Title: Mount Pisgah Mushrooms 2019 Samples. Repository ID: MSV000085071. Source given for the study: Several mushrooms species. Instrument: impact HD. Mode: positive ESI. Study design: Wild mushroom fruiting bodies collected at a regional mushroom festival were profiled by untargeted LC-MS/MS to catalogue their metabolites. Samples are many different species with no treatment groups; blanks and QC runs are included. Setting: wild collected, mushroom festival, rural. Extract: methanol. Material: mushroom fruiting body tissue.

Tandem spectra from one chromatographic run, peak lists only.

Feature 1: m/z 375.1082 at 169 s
mzs = [243.120,242.133,215.125,210.021,197.109,188.049,184.038,166.026,120.056,86.068];
intensities = [12.1,8.4,7.2,17.3,13.8,100.0,31.5,31.9,8.7,22.9];

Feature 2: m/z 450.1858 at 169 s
mzs = [239.072,231.028,199.053,195.025,177.997,177.013,153.044,145.038,130.027,99.028];
intensities = [44.8,21.0,45.6,18.7,17.9,84.7,18.0,100.0,71.0,48.8];

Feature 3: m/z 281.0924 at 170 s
mzs = [222.016,182.000,180.001,178.022,155.990,152.004,143.050,129.991,108.018,92.021];
intensities = [29.7,19.9,100.0,11.9,33.7,24.2,19.7,13.1,75.0,45.6];

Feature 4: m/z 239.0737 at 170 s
mzs = [239.073,169.077,153.031,144.056,132.054,131.063,120.056,119.060,105.044,91.029];
intensities = [100.0,10.0,9.2,5.1,4.3,4.1,4.8,4.6,8.9,4.3];

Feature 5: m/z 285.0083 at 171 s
mzs = [156.993,155.989,129.992,110.033,109.022,108.018,93.024,92.021,80.019,65.006];
intensities = [2.6,74.5,10.6,6.2,6.8,100.0,3.7,65.7,2.4,4.5];

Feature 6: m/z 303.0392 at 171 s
mzs = [301.023,255.015,239.017,227.018,215.055,200.023,199.020,171.023,137.000,121.004];
intensities = [100.0,51.7,17.5,8.5,9.9,11.2,79.9,21.0,16.4,14.3];

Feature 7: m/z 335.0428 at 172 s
mzs = [303.151,302.149,285.144,284.138,178.054,174.058,149.073,146.024,136.039,121.076];
intensities = [29.5,100.0,14.2,69.2,21.4,19.3,19.8,13.7,27.9,10.2];

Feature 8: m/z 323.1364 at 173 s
mzs = [321.207,304.180,266.127,234.097,233.113,216.084,205.117,170.077,146.074,132.057];
intensities = [100.0,8.9,7.7,7.9,12.7,22.2,4.5,10.2,6.9,6.1];

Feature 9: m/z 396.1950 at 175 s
mzs = [396.195,364.168,318.160,224.076,208.043,178.066,162.034,141.068,123.056,95.058];
intensities = [21.0,39.0,17.2,31.1,100.0,22.2,47.0,39.7,38.4,70.8];

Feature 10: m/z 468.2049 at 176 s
mzs = [337.160,336.157,319.148,318.145,300.136,292.128,274.117,256.106,152.035,123.055];
intensities = [20.7,100.0,5.3,29.1,10.5,30.6,17.2,8.6,21.5,7.2];

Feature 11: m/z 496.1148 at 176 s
mzs = [453.122,452.124,394.049,393.048,360.068,282.994,267.015,186.085,185.079,127.008];
intensities = [21.2,55.2,11.9,63.0,8.6,10.5,38.1,8.2,22.9,100.0];

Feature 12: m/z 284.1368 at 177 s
mzs = [134.022,133.077,107.058,105.043,93.042,91.025,88.011,81.040,79.025,73.993];
intensities = [45.0,77.9,56.9,100.0,36.9,37.8,43.1,32.0,27.9,24.0];
